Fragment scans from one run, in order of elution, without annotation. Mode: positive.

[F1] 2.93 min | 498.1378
498.1370 100.00;
374.0849 11.60;
230.0423 5.54;
177.0548 4.83;
375.0887 2.50;
147.0441 2.49;
146.0601 2.46;
322.2126 2.38;
234.1122 2.18;
145.0284 1.50;
302.0642 1.47;
140.0684 1.34;
162.0551 1.34;
272.0570 0.97;
184.0398 0.95;
174.0573 0.79;
86.0973 0.79;
169.0494 0.78;
192.0686 0.77;
332.0794 0.71

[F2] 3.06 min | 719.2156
162.0548 100.00;
207.0653 55.52;
147.0440 46.44;
177.0544 42.53;
190.0499 41.21;
719.2147 38.70;
527.1357 32.40;
175.0391 26.66;
215.1388 26.29;
204.1023 24.69;
146.0601 20.73;
161.0619 20.26;
208.0644 15.21;
127.0402 14.62;
109.0297 13.77;
131.0507 13.77;
119.0505 11.43;
145.0298 9.86;
447.3559 9.49;
528.1484 9.28;
555.1425 9.20;
86.0969 8.26;
525.1295 8.19;
433.1008 5.09;
509.1320 5.07;
174.0571 4.71;
192.0681 4.58;
120.0820 4.50;
85.0291 4.47;
101.0718 4.42;
133.0657 4.34;
81.0340 4.28;
352.1095 4.26;
557.1580 4.17;
84.0815 4.06;
97.0291 4.06

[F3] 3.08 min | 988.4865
162.0551 100.00;
190.0501 35.01;
146.0601 31.27;
177.0549 24.90;
207.0652 22.38;
208.0642 16.08;
174.0553 12.92;
109.0285 11.05;
175.0413 9.92;
127.0407 8.92;
163.0604 7.86;
316.0861 7.40;
192.0672 5.60;
147.0454 3.59;
334.0966 3.26;
119.0498 3.12;
81.0341 3.03;
178.0599 2.79;
447.3542 2.57;
163.0403 2.28;
145.0298 2.24;
209.0665 2.09;
97.0292 2.00

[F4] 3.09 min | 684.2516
131.0492 100.00;
163.0753 43.87;
162.0550 15.78;
103.0543 13.06;
132.0526 8.67;
164.0788 5.72;
190.0498 4.68;
207.0652 3.43;
177.0546 3.14;
109.0297 2.93;
146.0619 2.84;
127.0404 2.83;
447.3553 2.28

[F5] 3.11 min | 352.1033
162.0550 100.00;
190.0499 20.21;
230.1402 10.57;
163.0585 9.97;
208.0643 8.22;
159.0652 6.11;
127.0404 3.79;
99.0450 3.65;
81.0345 3.31

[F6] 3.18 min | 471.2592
207.0651 100.00;
471.2588 95.51;
177.0546 73.54;
175.0390 45.14;
265.1546 28.15;
145.0283 19.92;
295.1647 19.51;
147.0460 14.39;
208.0684 14.09;
178.0582 9.36;
119.0491 7.39;
298.1569 5.31;
266.1624 5.23;
86.0974 4.35;
248.1322 4.26;
176.0452 4.17;
120.0821 4.15;
296.1710 3.48;
91.0547 2.17;
103.0396 2.14;
231.1410 2.02

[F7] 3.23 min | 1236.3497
162.0549 100.00;
190.0497 47.39;
146.0600 43.53;
174.0551 21.31;
208.0605 18.33;
207.0650 16.94;
109.0286 13.64;
177.0543 12.66;
316.0821 11.47;
163.0586 10.58;
127.0389 9.31;
334.0977 7.44;
192.0681 6.26;
300.0916 5.34;
352.1088 5.33;
147.0653 5.09;
81.0343 4.87;
270.0801 4.87;
191.0548 2.74;
175.0414 2.57;
145.0297 2.27

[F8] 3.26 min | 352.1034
162.0550 100.00;
190.0498 21.45;
230.1400 13.89;
208.0604 13.39;
163.0585 11.13;
127.0406 5.95;
109.0294 4.06;
81.0343 2.21;
191.0556 2.09

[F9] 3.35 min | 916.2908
146.0601 100.00;
207.0654 83.40;
162.0551 63.43;
174.0550 44.85;
175.0414 32.03;
177.0548 27.05;
192.0655 23.29;
190.0499 23.11;
109.0296 21.28;
208.0696 12.49;
127.0404 10.88;
477.2083 10.77;
147.0457 10.02;
300.0906 8.47;
163.0607 8.45;
147.0651 7.26;
81.0341 6.76;
318.0998 5.21;
145.0300 3.94;
119.0496 3.71;
352.1063 3.45;
333.1000 3.16;
726.2190 2.91;
178.0599 2.84;
99.0452 2.78;
204.1046 2.78;
316.0867 2.71;
163.0416 2.69;
154.1128 2.23;
242.8126 2.20;
176.0446 2.19;
97.0294 2.17;
181.0520 2.10;
193.0704 2.08;
463.1865 2.07

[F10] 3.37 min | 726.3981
147.0441 100.00;
204.1020 34.89;
726.3950 29.10;
148.0475 8.47;
292.2013 7.90;
203.1182 7.89;
119.0491 6.68;
177.0547 6.37;
274.1910 5.65;
205.1060 5.50;
580.3713 5.34;
146.0618 5.07;
207.0681 4.74;
162.0572 4.49;
438.2479 4.10;
218.1210 3.78;
91.0551 3.47;
275.1773 2.47

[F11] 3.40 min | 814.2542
162.0549 100.00;
177.0546 70.31;
207.0653 54.54;
190.0497 38.16;
175.0416 19.96;
146.0620 18.92;
109.0296 18.01;
208.0641 14.82;
145.0303 13.67;
147.0459 11.46;
127.0402 8.65;
285.0785 7.91;
163.0599 7.05;
316.0865 4.78;
174.0567 4.48;
91.0551 4.04;
447.3528 3.76;
447.1958 3.56;
192.0670 3.49;
297.0801 3.31;
208.0440 3.23;
221.0482 3.09;
81.0341 3.03;
334.0969 3.03;
270.0785 2.69;
119.0500 2.67;
444.7653 2.63;
213.1297 2.60;
615.2524 2.55;
315.0880 2.51;
191.0552 2.30;
247.8985 2.15;
225.2677 2.10;
133.1019 2.03

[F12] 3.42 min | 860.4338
213.1273 100.00;
177.0546 91.85;
204.1019 73.39;
468.2489 41.72;
842.4218 37.45;
292.2011 29.44;
843.4246 25.83;
147.0441 24.18;
145.0284 23.93;
214.1306 16.89;
274.1908 12.49;
469.2531 11.81;
322.2123 10.94;
203.1176 10.77;
275.1738 10.21;
178.0580 9.41;
162.0550 9.40;
205.1053 8.80;
234.1123 7.10;
357.1698 7.10;
844.4358 6.15;
221.1285 5.87;
248.1280 5.81;
293.2051 5.67;
231.1376 4.82;
107.0493 4.79;
146.0599 4.38;
109.0284 4.24;
185.1322 4.17;
207.0650 3.88;
375.1817 3.68;
143.0853 3.50;
117.0333 3.27;
215.1423 3.13;
157.1010 2.92;
696.3796 2.86

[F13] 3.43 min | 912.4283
912.4272 100.00;
162.0548 83.45;
520.2415 74.07;
146.0600 67.29;
177.0543 35.40;
207.0657 34.81;
190.0498 29.15;
521.2454 28.69;
174.0552 27.95;
109.0285 19.43;
147.0457 18.92;
208.0637 15.99;
175.0411 15.65;
127.0405 14.34;
192.0680 13.93;
344.1980 6.35;
81.0341 5.93;
300.0897 4.97;
163.0605 4.73;
145.0291 4.33;
199.0392 3.66;
175.0609 3.63;
163.0400 3.52;
506.2383 3.52;
204.1041 3.49;
447.3529 3.43;
191.0544 3.40;
86.0969 3.33;
711.4899 3.26;
131.0501 2.73;
301.6867 2.71;
257.9454 2.71;
91.0546 2.48

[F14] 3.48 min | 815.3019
815.3002 100.00;
477.1990 76.61;
207.0652 34.52;
162.0548 32.76;
478.2028 22.22;
146.0604 19.09;
177.0547 14.99;
190.0522 13.39;
147.0458 12.01;
175.0414 10.34;
174.0570 4.98;
477.1364 4.38;
127.0396 3.66;
109.0292 3.65;
145.0294 2.93;
447.3515 2.88;
192.0679 2.86;
208.0681 2.80;
91.9286 2.66;
479.2118 2.57;
554.8039 2.47;
315.0860 2.34;
274.0850 2.22;
194.8619 2.19;
91.9236 2.19;
163.0602 2.09;
81.0343 1.95

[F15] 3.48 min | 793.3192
177.0547 100.00;
279.1697 30.15;
145.0286 21.66;
455.2183 12.63;
178.0582 11.70;
162.0552 11.66;
146.0599 8.35;
207.0658 6.34;
280.1736 5.60;
456.2294 4.05;
190.0522 3.31;
174.0568 3.28;
177.0327 3.08;
305.1535 2.68;
117.0345 2.57;
175.0404 2.41;
109.0294 2.37;
617.2796 2.26

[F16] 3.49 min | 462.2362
462.2358 100.00;
86.0967 17.36;
120.0821 5.02;
91.9264 4.87;
293.2156 3.99;
177.1043 3.81;
133.0665 3.44;
146.1189 3.25;
151.1132 3.23;
177.0573 2.62;
302.8535 2.20;
328.9380 2.11;
251.7904 2.10;
180.0590 2.09

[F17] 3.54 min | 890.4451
177.0546 100.00;
234.1124 67.72;
213.1273 61.91;
872.4316 30.30;
145.0283 26.25;
498.2597 25.17;
322.2122 22.75;
873.4352 18.68;
696.3840 17.93;
178.0581 11.62;
162.0548 10.55;
214.1308 10.44;
305.1904 10.39;
235.1156 10.00;
304.2011 8.97;
697.3879 8.25;
499.2630 6.74;
233.1284 6.59;
874.4360 5.89;
248.1279 5.87;
146.0618 5.82;
251.1382 5.80;
679.3638 5.66;
207.0651 5.23;
357.1693 4.87;
231.1377 4.40;
323.2207 4.30;
117.0346 3.89;
375.1875 3.83;
234.0913 3.61;
190.0522 3.19;
155.1197 2.82;
81.0343 2.54;
185.1350 2.48;
107.0501 2.43;
109.0293 2.42

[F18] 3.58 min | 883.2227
162.0573 100.00;
883.2223 68.07;
177.0549 54.79;
207.0685 49.32;
146.0621 39.94;
109.0297 33.89;
190.0525 32.91;
127.0409 29.20;
208.0627 19.57;
595.1445 19.42;
174.0568 13.33;
596.1589 12.95;
175.0414 12.65;
145.0297 10.91;
147.0459 8.89;
117.0348 8.52;
91.9267 8.40;
579.1240 7.87;
841.4623 7.48;
163.0588 6.98;
551.2860 6.82;
97.0296 5.71

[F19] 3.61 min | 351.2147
351.2146 100.00;
162.0550 70.12;
190.0525 11.19;
230.1434 10.22;
208.0634 8.44;
90.9772 4.22;
163.0602 2.95;
127.0397 2.91;
102.0917 2.61;
81.0706 2.41;
207.0663 2.20;
95.0857 2.07;
316.1792 1.92;
238.9752 1.84;
86.0968 1.78;
192.0141 1.77;
107.9650 1.58;
114.9266 1.54

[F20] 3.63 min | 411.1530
411.1524 100.00;
177.0560 8.94;
301.1446 6.35;
147.0446 5.90;
192.8399 4.90;
123.9929 4.83;
124.0491 4.75

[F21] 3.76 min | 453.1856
453.1883 100.00;
413.2650 14.53;
177.0563 7.56;
414.2252 2.67;
147.8531 2.50;
145.0643 2.32;
146.1847 2.03

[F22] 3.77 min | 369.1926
124.0869 100.00;
369.1936 85.25;
207.0651 63.72;
269.1061 43.48;
351.1850 37.79;
175.0393 31.49;
229.0776 24.46;
287.1206 8.49;
333.1774 8.23;
119.0501 8.18;
147.0461 7.49;
352.1924 5.39;
247.0892 4.87;
167.0717 4.75;
259.1259 4.21;
166.1587 3.96;
174.1198 3.91

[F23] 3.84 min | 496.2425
496.2406 100.00;
331.0873 22.72;
452.2225 14.56;
140.0685 4.90;
295.1355 3.87;
307.1942 3.39;
90.9690 3.28

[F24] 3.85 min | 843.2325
843.2304 100.00;
597.1571 51.76;
177.0545 47.05;
343.0853 31.18;
598.1730 21.83;
162.0566 10.70;
86.0970 8.11;
199.0394 8.01;
344.0867 6.68;
207.0677 6.12;
146.0610 6.10;
385.0972 5.88;
135.0197 5.55;
91.9252 4.80;
175.0403 4.69;
176.0439 4.59

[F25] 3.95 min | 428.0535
364.9839 100.00;
346.9737 56.25;
365.9843 25.88;
350.9678 20.31;
332.9635 16.44;
397.0184 13.44;
347.9805 11.93;
348.9774 9.94;
366.9875 9.38;
383.0007 5.43;
364.9418 5.20;
331.2282 5.02;
351.9736 5.00;
250.9414 4.32;
91.9266 3.94;
316.9681 3.92;
232.9319 3.43;
411.0323 3.26;
81.0705 3.12;
349.2390 3.01;
90.9770 2.68;
188.2206 2.44;
226.9772 2.43;
90.8681 2.40;
104.0012 2.28

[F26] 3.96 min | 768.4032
768.4022 100.00;
595.3033 11.93;
162.0563 5.41;
469.2467 4.78;
470.2556 4.63;
582.3370 4.16;
355.9467 3.61;
191.1085 3.21;
90.8730 2.97;
129.9288 2.76;
97.0947 2.60

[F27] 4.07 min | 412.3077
182.1539 100.00;
412.3059 87.26;
266.1248 16.09;
183.1595 14.58;
131.0497 6.10;
187.0767 5.66;
95.0863 4.04;
107.0501 3.85;
301.1447 3.45;
293.2154 3.41;
137.0605 3.17;
109.1021 3.03;
155.0512 2.98;
160.8647 2.96;
298.1483 2.95;
123.1173 2.94;
157.0665 2.93;
202.1095 2.82;
254.8600 2.66;
159.1190 2.64;
85.0346 2.25

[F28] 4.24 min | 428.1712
131.0492 100.00;
107.0490 66.65;
201.0910 59.38;
295.1324 42.87;
157.0650 29.30;
151.0752 29.20;
129.0713 20.54;
264.1180 18.05;
177.0935 16.88;
202.0998 15.73;
175.0760 10.89;
132.0535 7.37;
217.0883 6.98;
296.1393 6.70;
280.1107 6.38;
121.0655 6.29;
265.1219 6.12;
128.0633 5.76;
146.0738 5.61;
171.0808 5.22;
227.1095 5.10;
246.1060 4.78;
347.1592 4.59;
186.0693 4.31;
96.0448 4.19;
84.0816 3.88;
108.0531 3.87;
130.0749 3.71;
313.7671 3.52;
105.9567 3.28

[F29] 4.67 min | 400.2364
311.1886 100.00;
400.2370 83.84;
293.1779 52.34;
312.1917 24.27;
329.2050 13.60;
148.0300 13.23;
281.1829 12.06;
294.1867 10.91;
299.1940 9.92;
354.2383 9.67;
130.0187 4.63;
324.2244 4.23;
129.0559 3.94;
334.2067 3.52;
101.0605 3.46;
95.0866 3.29;
166.0405 3.14;
131.0029 3.11;
131.0510 2.94;
147.0660 2.93;
112.9921 2.93;
313.2007 2.73;
325.2287 2.64;
367.6756 2.57;
232.9301 2.39;
149.0138 2.37;
329.1698 2.37;
81.0706 2.30;
199.1695 2.27;
224.9431 2.16

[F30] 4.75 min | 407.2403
407.2405 100.00;
90.9771 4.46;
80.9486 4.34;
320.3008 3.70;
391.3717 2.96;
169.0276 2.80;
95.0865 2.54;
130.0517 2.45;
148.0616 2.37;
202.1100 2.13;
142.1303 2.08;
245.0497 2.00;
86.0968 1.96

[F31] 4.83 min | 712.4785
280.2629 100.00;
281.2662 22.01;
298.2733 11.44;
250.2527 5.95;
95.0855 5.08;
119.0855 4.94;
81.0700 4.36;
262.2527 3.44;
299.2764 2.73;
109.1012 2.49;
121.1011 2.28;
93.0699 2.16;
91.0542 2.10

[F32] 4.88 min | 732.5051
318.2999 100.00;
437.1933 29.03;
319.3033 22.50;
300.2890 17.98;
282.2786 17.19;
318.2651 4.89;
301.2979 3.60;
283.2829 3.33;
318.2482 3.30;
264.2685 2.80;
270.2788 2.72

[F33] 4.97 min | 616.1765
616.1769 100.00;
557.1635 56.79;
558.1664 22.62;
498.1507 12.84;
313.2727 7.46;
499.1523 4.84;
559.1781 3.44;
109.1024 2.53;
314.2807 2.43;
81.0706 1.40

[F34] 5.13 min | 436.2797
109.0655 100.00;
109.1017 70.26;
95.0862 67.92;
81.0705 64.11;
169.0282 47.66;
107.0864 46.56;
428.3005 38.72;
121.1022 38.57;
191.2115 33.13;
264.9213 32.28

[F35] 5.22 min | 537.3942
537.3947 100.00;
88.0757 1.71;
84.0817 1.30;
282.2828 1.30;
344.3217 1.15;
95.0863 0.59;
86.0971 0.52;
341.2121 0.51

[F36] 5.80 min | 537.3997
264.2682 100.00;
282.2780 91.36;
236.1280 66.94;
537.3984 39.99;
254.1384 32.08;
281.2946 24.91;
296.1487 20.50;
299.3047 19.24;
283.2854 17.00;
278.1378 12.52;
191.1067 11.21;
208.1333 9.95;
252.2681 8.73;
366.2642 8.67;
408.2741 8.59;
265.2719 8.17;
250.1436 6.98;
190.1227 6.94;
95.0842 6.93;
237.1112 6.05;
121.1013 5.97;
149.0960 5.72;
520.5078 5.59;
109.0998 4.84;
237.1321 4.64;
300.3093 4.56;
81.0688 4.44;
426.2846 4.38;
166.0499 4.13;
219.1011 4.09;
133.1009 3.73;
260.1277 3.15;
93.0686 3.07;
107.0840 2.98;
262.2531 2.97;
314.1608 2.94

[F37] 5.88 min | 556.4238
236.1281 100.00;
181.1223 42.87;
254.1385 37.21;
237.1315 28.91;
403.2032 25.32;
208.1333 21.53;
459.2654 13.99;
347.1404 12.21;
515.3289 12.16;
255.1418 11.84;
182.1257 10.99;
197.0808 8.00;
291.0773 6.87;
163.1121 5.27;
95.0855 4.90;
209.1365 4.84;
81.0700 4.24;
366.2648 4.05;
447.3468 3.48;
190.1254 3.31;
238.1339 3.16;
259.1537 2.93;
150.1277 2.75;
107.0855 2.74;
119.0856 2.72;
337.2737 2.62;
123.0805 2.39;
179.0706 2.33;
121.1015 2.30;
151.0773 2.27;
93.0707 2.15

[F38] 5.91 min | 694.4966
495.2656 100.00;
439.2034 52.83;
551.3273 45.65;
607.3907 40.72;
496.2688 38.96;
663.4550 26.44;
383.1408 25.24;
608.3955 20.85;
552.3320 20.12;
440.2078 19.09;
664.4590 16.31;
327.0789 10.67;
384.1446 6.99;
497.2806 5.76;
311.2987 5.73;
609.4127 4.20;
665.4712 3.72;
81.0706 2.01

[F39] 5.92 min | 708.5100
495.2656 100.00;
439.2030 61.33;
496.2688 56.59;
551.3279 47.68;
607.3908 45.29;
383.1405 35.18;
608.3942 31.64;
663.4532 30.08;
552.3313 29.22;
440.2064 27.27;
664.4567 23.46;
327.0773 14.60;
384.1438 14.01;
497.2719 11.46;
609.3970 9.19;
134.9816 7.81;
553.3340 6.79;
665.4592 6.73;
441.2091 5.82;
328.0806 4.82;
597.4849 4.56;
385.1468 2.55

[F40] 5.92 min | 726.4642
685.4355 100.00;
686.4387 56.69;
687.4418 10.42

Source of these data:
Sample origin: Zea mays with Bacillus subtilis
Instrument: Q-Exactive
Study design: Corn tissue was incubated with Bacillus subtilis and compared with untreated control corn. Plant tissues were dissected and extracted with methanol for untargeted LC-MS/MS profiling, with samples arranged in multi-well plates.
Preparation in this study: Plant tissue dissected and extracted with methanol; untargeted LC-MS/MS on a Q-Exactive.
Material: corn plant tissue
Treatment: Bacillus subtilis inoculation
Extract: methanol
Dataset: Corn-Bacillus Interaction V
